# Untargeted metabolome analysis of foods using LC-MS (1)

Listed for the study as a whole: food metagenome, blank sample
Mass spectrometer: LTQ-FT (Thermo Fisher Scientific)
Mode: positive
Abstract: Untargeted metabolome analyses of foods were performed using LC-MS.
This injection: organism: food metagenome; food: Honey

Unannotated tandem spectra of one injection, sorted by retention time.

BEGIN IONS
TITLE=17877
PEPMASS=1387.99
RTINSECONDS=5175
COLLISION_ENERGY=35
1081.5800 100
1158.0038 35
END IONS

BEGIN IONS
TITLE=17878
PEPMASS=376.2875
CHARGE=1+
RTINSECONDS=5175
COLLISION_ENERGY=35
169.0435 10
183.2284 4
201.0922 3
213.8688 14
239.0354 5
243.9910 7
256.1688 3
267.2802 2
271.2400 4
291.2330 3
309.0796 6
312.2354 6
327.1494 16
332.7156 2
335.2162 11
340.0006 13
341.2211 100
342.0740 4
344.9535 21
357.0873 6
358.1532 41
359.0517 50
END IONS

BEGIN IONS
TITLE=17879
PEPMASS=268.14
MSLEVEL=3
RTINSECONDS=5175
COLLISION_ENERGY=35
184.2052 1
212.0980 100
252.2217 7
END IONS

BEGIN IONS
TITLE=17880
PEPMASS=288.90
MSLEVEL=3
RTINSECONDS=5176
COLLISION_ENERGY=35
186.9764 47
222.9653 100
END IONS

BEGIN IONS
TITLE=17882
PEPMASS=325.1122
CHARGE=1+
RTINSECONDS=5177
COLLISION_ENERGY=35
126.9613 2
145.0008 4
162.9234 6
211.2176 1
212.0417 3
222.9815 1
247.0883 4
253.1577 3
258.7811 7
261.2211 1
268.1517 100
269.2679 48
270.9803 13
288.9023 54
307.2377 13
END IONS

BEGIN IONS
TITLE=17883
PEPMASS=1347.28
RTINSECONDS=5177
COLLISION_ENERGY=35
876.6924 20
944.0530 66
1087.6073 100
1142.2998 58
END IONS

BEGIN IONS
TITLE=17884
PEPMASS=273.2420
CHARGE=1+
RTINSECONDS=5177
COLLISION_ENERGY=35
121.0316 6
151.0497 8
153.1401 1
161.1224 10
173.0766 18
182.9606 29
185.0712 8
188.8784 3
218.9758 4
227.0368 10
229.1957 35
230.7683 11
237.1733 16
245.2171 26
255.1250 100
264.2111 5
END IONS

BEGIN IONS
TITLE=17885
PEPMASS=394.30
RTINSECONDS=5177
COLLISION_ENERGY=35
116.8756 35
223.0850 9
246.2378 14
266.1781 9
275.1757 29
282.1579 17
295.3266 13
302.3480 7
309.3148 14
324.3865 5
327.1312 3
335.6651 5
337.3916 10
341.3594 100
350.2546 15
352.2715 12
354.2129 7
363.1604 26
376.0989 86
377.3315 69
382.0835 30
END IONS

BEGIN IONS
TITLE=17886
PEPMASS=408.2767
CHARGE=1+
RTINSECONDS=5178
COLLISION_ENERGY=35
195.1346 18
204.9494 16
230.9277 10
250.1959 13
265.1370 29
267.0424 10
279.1729 11
288.1377 13
297.1750 9
306.1761 18
323.2885 20
341.2789 67
344.3323 10
355.1989 32
358.8939 16
362.1926 18
364.0254 16
367.2625 26
372.3594 11
373.2253 35
390.2006 77
391.0073 100
END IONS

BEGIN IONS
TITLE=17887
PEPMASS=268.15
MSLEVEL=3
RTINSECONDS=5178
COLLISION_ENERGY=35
212.1675 100
213.1585 8
252.0466 23
END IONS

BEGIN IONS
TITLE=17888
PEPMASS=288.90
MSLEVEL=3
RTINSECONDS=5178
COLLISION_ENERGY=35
243.1078 100
253.1306 75
260.7355 24
271.4261 44
END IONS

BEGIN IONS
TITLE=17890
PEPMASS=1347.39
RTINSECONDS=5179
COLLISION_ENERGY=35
1328.9933 100
END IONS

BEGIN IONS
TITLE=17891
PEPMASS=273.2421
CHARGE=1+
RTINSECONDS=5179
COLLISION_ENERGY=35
127.0447 8
157.0499 4
161.2064 12
177.1033 5
178.9723 5
186.7946 21
189.0429 17
194.1091 14
199.1334 6
216.2234 7
219.1691 6
225.2472 12
227.0653 10
228.1537 33
231.1252 8
231.9189 10
237.0038 25
243.9538 6
245.1532 20
245.9074 9
255.1268 100
264.0685 8
END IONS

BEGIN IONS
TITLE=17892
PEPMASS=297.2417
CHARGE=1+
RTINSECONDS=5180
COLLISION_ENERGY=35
123.1248 2
152.9659 2
155.1156 2
169.0454 2
171.1147 2
183.1141 3
185.1592 2
197.1281 7
199.1776 4
203.0654 3
211.0875 3
225.1429 2
227.1223 4
233.2079 4
237.1675 5
239.1037 18
243.1642 6
244.2178 2
251.2370 4
261.2041 8
279.1858 100
280.1975 3
END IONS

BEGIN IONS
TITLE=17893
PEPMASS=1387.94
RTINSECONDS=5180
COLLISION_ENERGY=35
1218.1294 100
END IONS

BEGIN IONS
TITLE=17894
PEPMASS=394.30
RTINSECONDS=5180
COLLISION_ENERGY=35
240.0693 6
284.9384 9
287.9123 12
310.6780 9
359.1928 13
376.2993 100
377.2132 15
END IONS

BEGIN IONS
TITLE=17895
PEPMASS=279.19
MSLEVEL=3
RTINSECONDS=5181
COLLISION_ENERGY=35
94.8856 5
98.6402 8
109.1815 33
113.2384 5
123.1288 7
131.0500 6
150.9541 6
153.2597 4
159.0997 4
162.0471 8
169.0941 13
182.8923 23
193.2008 4
197.0009 8
203.2118 23
205.2263 7
215.3791 5
221.3698 16
237.1903 38
249.4046 9
261.2871 100
END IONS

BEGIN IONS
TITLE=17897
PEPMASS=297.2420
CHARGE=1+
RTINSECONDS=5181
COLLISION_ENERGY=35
109.1408 3
122.8980 3
139.0768 2
153.1238 2
161.0427 1
167.2051 2
168.9364 3
179.0044 2
183.1316 5
197.1111 9
203.1162 3
211.0704 2
219.1746 2
221.2289 5
225.1128 6
237.1079 5
239.1702 19
251.3020 3
261.2934 10
279.1595 100
280.2769 2
288.2234 1
END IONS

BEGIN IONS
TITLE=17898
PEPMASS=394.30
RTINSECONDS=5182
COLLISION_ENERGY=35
127.0946 7
155.0117 8
183.0800 7
237.1012 20
241.2404 21
242.9000 8
257.3031 20
258.2971 10
283.2236 8
287.1094 6
290.1741 9
306.1298 16
311.9984 9
320.3794 10
323.2117 33
336.3579 31
341.3405 50
348.4160 31
353.3157 13
359.0997 26
376.4111 100
377.3049 42
END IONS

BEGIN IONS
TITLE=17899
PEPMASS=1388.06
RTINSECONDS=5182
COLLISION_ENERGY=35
541.9344 100
1032.3654 71
1294.9521 30
END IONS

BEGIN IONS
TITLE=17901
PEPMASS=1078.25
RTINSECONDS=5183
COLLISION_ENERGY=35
634.3790 12
663.3965 9
840.7710 2
1054.4481 28
1059.8400 100
END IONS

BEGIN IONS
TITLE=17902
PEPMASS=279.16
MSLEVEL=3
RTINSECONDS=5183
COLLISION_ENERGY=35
94.9084 6
97.0170 10
121.1161 5
135.1862 9
145.3389 8
147.1560 9
161.0394 23
169.0437 17
173.0714 7
177.0756 6
183.1033 6
187.0348 5
209.3134 8
215.4886 9
219.0071 8
220.9471 22
228.2274 6
233.3994 5
237.1227 13
243.1813 29
249.2209 6
261.2982 100
END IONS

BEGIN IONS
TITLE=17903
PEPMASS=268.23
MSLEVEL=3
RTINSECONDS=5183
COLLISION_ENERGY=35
182.8534 1
184.2481 2
212.1142 100
252.2858 8
END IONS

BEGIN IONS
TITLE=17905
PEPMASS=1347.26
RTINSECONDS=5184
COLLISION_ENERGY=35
534.6624 74
893.7378 100
1281.2876 59
END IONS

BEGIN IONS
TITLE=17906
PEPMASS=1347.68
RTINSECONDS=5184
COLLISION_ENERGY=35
565.4370 100
END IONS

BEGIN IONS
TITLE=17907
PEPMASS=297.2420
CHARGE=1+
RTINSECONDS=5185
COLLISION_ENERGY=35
134.9711 2
153.1597 4
174.9790 3
183.1191 5
197.1141 11
199.0566 3
203.1347 2
209.1598 3
211.0606 6
212.8772 3
219.1138 4
221.1353 5
225.1445 3
233.2849 5
237.1591 8
239.2427 19
241.1140 3
243.1008 4
251.2119 7
255.3089 4
261.2202 8
279.1920 100
END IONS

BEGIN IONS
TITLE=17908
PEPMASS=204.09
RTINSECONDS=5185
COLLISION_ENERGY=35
95.9135 29
114.0007 96
122.0054 2
126.0795 17
127.0519 5
137.9951 53
139.9547 1
143.9460 20
149.9279 11
155.9690 32
162.9785 2
167.9810 100
186.0129 35
187.1870 2
END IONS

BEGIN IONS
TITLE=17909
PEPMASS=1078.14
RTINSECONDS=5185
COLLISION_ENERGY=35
442.0617 16
619.3110 9
843.0907 6
869.5388 8
878.1282 11
889.4500 15
897.8145 19
1033.6123 7
1049.2937 82
1059.3069 9
1060.0527 37
1061.4307 100
1064.2504 11
END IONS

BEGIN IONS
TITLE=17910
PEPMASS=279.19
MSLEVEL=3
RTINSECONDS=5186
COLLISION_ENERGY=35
80.6708 7
90.9375 4
105.1510 5
108.6057 4
121.3010 9
123.1009 18
137.1764 14
155.0920 10
159.0945 8
169.0090 20
173.3375 9
178.9738 13
183.1275 19
187.3889 8
197.0026 12
203.1384 7
219.2673 9
221.1473 78
237.4080 7
243.1673 50
249.0628 9
261.0544 100
END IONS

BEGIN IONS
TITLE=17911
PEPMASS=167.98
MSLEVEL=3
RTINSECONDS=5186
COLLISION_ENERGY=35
97.9211 4
109.9886 100
124.0300 8
125.9715 36
127.0011 12
138.0218 54
149.9653 35
END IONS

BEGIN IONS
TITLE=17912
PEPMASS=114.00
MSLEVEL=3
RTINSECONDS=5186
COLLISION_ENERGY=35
95.8803 100
END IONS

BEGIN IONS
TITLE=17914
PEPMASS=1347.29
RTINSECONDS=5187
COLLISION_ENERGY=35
730.2603 28
993.4098 45
1183.6877 100
1187.8491 27
END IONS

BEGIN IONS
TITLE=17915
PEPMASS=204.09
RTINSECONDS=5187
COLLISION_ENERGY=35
96.8588 4
113.9870 62
125.9649 18
126.8831 4
137.9070 27
143.9327 17
145.1019 1
149.9174 13
156.0145 13
162.0575 3
162.9606 1
168.0118 100
176.0795 1
186.0736 30
187.0654 1
END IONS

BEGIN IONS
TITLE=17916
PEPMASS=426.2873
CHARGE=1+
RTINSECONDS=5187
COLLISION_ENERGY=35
132.9723 11
151.1234 6
217.1290 12
245.1531 3
254.2791 3
261.2137 8
263.2765 11
307.2235 13
309.1020 9
337.3642 6
339.3716 4
357.8199 10
363.4153 7
382.3370 13
391.1284 5
402.8467 11
408.1200 100
409.3100 14
411.1893 6
END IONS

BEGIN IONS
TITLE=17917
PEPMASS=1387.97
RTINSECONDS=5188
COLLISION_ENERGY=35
510.4566 100
921.6515 74
END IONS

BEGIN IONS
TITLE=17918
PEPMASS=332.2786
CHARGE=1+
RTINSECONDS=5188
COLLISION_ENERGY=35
113.0825 28
135.1132 24
152.0846 5
161.0385 11
162.8949 23
169.0566 12
173.0729 6
182.9216 32
185.0191 18
194.9952 14
209.1657 11
212.2617 9
220.0639 7
221.2657 16
227.2216 51
242.8105 21
279.1453 39
289.1876 6
295.3483 8
314.0858 100
322.7983 23
END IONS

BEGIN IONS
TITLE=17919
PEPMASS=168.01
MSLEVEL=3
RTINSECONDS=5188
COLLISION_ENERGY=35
93.9305 6
96.0684 1
109.8235 100
110.4258 1
122.0780 3
124.8633 2
126.0378 36
126.9008 20
138.0002 25
140.0391 1
149.9019 73
END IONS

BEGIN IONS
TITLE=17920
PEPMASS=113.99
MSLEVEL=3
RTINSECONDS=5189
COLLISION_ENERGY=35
95.9350 100
END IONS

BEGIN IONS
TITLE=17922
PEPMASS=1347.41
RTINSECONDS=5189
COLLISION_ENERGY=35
389.8545 60
929.0344 77
1139.1443 43
1140.9137 41
1193.5186 100
1330.1051 69
END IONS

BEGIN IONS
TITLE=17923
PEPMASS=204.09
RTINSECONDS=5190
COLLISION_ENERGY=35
83.9509 1
95.9111 14
96.9338 2
114.0293 63
125.9823 21
127.0318 2
138.0089 25
143.9271 14
144.9392 1
150.0416 9
156.0288 22
157.0529 1
162.1223 2
168.0128 100
185.9897 29
END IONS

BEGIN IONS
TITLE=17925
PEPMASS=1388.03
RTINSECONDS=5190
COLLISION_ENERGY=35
383.6215 100
END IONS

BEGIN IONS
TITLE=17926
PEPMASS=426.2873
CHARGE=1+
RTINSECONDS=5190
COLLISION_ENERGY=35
225.2218 3
227.8264 7
235.1871 6
263.1405 15
265.2194 6
281.2374 15
302.9955 7
317.1277 6
339.2052 15
353.3329 5
354.7872 5
372.3132 3
377.1333 8
380.4001 25
390.7414 42
402.3326 18
406.6570 3
408.1006 100
409.6577 3
END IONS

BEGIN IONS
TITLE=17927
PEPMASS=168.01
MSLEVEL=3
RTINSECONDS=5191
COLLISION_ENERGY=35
68.9989 7
109.8935 100
126.0186 51
126.9379 11
138.0642 27
140.0636 15
149.8114 74
END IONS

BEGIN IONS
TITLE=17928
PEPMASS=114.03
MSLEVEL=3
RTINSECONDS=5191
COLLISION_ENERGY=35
95.9311 100
END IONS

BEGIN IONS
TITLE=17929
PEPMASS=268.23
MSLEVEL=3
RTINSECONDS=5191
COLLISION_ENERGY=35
184.0473 2
212.1255 100
252.1771 5
END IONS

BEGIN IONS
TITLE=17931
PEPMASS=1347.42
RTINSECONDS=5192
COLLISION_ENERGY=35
476.7152 47
881.6925 37
1015.7395 100
END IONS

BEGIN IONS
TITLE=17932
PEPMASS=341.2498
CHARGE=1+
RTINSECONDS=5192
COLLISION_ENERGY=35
121.0118 2
135.1348 1
149.0621 1
157.0305 1
158.9714 1
165.1509 1
173.0800 3
187.1089 2
205.1559 1
211.0618 1
223.1109 1
247.2878 8
259.2990 2
295.2287 1
299.1240 4
323.3174 100
END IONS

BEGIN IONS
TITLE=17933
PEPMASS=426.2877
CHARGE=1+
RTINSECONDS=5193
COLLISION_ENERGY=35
132.9428 14
212.9040 43
297.9953 7
313.7535 91
333.9969 32
357.0491 33
381.3392 28
408.3565 70
409.1668 100
END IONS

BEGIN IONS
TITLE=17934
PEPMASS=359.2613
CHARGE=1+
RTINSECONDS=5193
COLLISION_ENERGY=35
187.1052 2
205.1586 1
245.1665 2
247.2465 3
251.2799 29
265.2764 7
269.0327 1
271.3359 1
273.2487 2
285.2205 1
290.9850 3
299.1712 1
315.3235 2
323.3535 6
341.3055 100
342.2583 1
END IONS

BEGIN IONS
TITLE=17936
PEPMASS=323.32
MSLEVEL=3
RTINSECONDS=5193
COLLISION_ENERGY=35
113.0900 7
119.1528 9
120.8574 9
150.9937 7
154.9276 9
157.1802 10
167.2512 7
169.0824 36
179.1421 10
181.1194 18
183.0157 54
197.1960 16
201.0020 17
211.1743 18
235.2544 9
245.1863 40
247.3944 39
277.3423 7
287.3997 12
291.1997 8
295.3475 17
305.2317 100
END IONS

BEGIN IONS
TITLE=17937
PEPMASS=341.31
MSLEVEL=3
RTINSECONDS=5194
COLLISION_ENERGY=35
108.8449 26
117.1141 17
134.8067 22
135.4549 14
137.5019 48
157.1087 24
159.1264 42
173.9807 56
196.9793 21
204.9118 25
226.9782 11
232.9172 86
233.5248 18
247.4278 65
251.1729 100
253.0564 13
269.1387 17
277.2432 61
295.4525 12
299.2785 13
323.2281 89
324.2661 25
END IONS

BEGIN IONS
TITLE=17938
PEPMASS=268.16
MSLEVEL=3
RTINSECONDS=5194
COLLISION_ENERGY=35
184.0067 1
212.0227 100
252.2195 5
END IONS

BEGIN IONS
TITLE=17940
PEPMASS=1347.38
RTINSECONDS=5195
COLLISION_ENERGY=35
1218.6447 20
1294.1643 100
1344.8447 80
END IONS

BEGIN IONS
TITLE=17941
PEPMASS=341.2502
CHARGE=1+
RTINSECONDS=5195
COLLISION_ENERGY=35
121.0968 1
135.0105 2
149.0558 3
155.2000 1
159.0216 1
172.8129 2
187.0434 2
217.0858 1
231.1178 2
244.9034 1
247.2233 5
271.2614 1
298.8610 1
305.2543 3
323.2495 100
END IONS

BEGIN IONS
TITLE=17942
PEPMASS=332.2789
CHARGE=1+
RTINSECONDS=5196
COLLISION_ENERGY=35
109.0417 11
174.0527 15
177.1637 32
178.0853 25
185.0986 7
206.0346 6
206.9726 17
217.8781 18
222.8248 9
279.3032 100
296.2078 46
300.8082 13
316.3920 23
END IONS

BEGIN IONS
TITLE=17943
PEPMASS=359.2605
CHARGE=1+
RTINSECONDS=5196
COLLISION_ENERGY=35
159.1162 2
173.1133 1
187.1477 3
191.1304 1
207.1551 1
219.1429 1
245.2130 2
247.2205 5
251.2304 18
265.1343 17
299.0997 1
309.9595 1
315.2842 2
323.2518 3
326.2848 1
339.2780 2
341.2993 100
END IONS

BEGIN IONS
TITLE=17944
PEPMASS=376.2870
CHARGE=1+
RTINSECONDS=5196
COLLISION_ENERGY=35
141.1753 5
147.1107 5
148.8066 7
181.0081 6
193.1675 5
225.1187 5
263.1080 5
274.1247 8
290.2479 5
294.8970 5
304.3511 5
318.3060 5
327.1965 7
328.1849 8
335.0379 28
340.3760 14
341.3564 100
345.0031 8
348.3675 7
356.1193 9
358.3977 59
359.1924 29
END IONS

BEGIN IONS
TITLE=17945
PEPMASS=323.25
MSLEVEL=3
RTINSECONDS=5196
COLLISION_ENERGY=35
117.1225 16
131.0367 10
136.5682 9
156.9118 26
165.0825 18
169.0531 42
183.0695 74
193.1514 17
195.0247 15
197.1825 18
201.3735 14
209.0375 25
219.0939 21
245.2765 18
247.2044 54
255.0855 24
265.0078 12
277.1848 13
287.2987 28
295.2347 44
301.5716 10
305.2281 100
END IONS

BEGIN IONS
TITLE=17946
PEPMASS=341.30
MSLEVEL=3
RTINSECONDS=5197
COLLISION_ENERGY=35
101.0680 6
106.8708 6
112.0366 3
117.0394 7
120.9374 25
123.1017 3
135.0934 44
157.3027 9
158.8947 14
173.0721 8
177.3311 4
184.7248 5
187.2652 22
191.3131 8
201.1814 4
233.0735 34
241.2704 4
251.3067 96
299.2374 15
305.2064 5
314.2771 5
323.3071 100
END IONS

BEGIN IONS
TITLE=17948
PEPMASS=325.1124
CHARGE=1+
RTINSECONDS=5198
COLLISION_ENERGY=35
126.8461 2
144.9042 3
162.9309 7
212.1411 5
247.0813 2
253.0127 5
258.8337 6
268.1374 100
269.1607 38
270.8975 11
279.0067 2
288.2168 4
289.0016 44
307.0937 12
END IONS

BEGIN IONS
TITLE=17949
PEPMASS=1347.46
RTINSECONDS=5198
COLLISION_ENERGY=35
1193.0529 49
1295.4226 100
END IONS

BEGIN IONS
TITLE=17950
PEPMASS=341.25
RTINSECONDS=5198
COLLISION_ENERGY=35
121.0895 3
135.0056 2
142.8533 2
156.9390 2
162.9932 2
187.0798 1
197.0458 1
210.8115 1
217.1887 2
245.1387 2
259.1866 2
271.2632 1
295.2940 2
299.2716 3
305.2769 6
323.3289 100
END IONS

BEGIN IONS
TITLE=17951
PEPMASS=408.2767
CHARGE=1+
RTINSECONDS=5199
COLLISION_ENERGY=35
128.8870 37
134.9182 11
167.1514 9
186.8987 16
206.1596 11
242.0044 8
247.2621 13
259.1259 7
267.0016 8
271.2949 31
281.2654 28
283.1537 22
290.0387 14
313.2749 26
323.7072 8
339.3147 13
341.1006 17
354.6735 30
358.8234 13
376.9016 7
390.1302 100
390.9804 60
END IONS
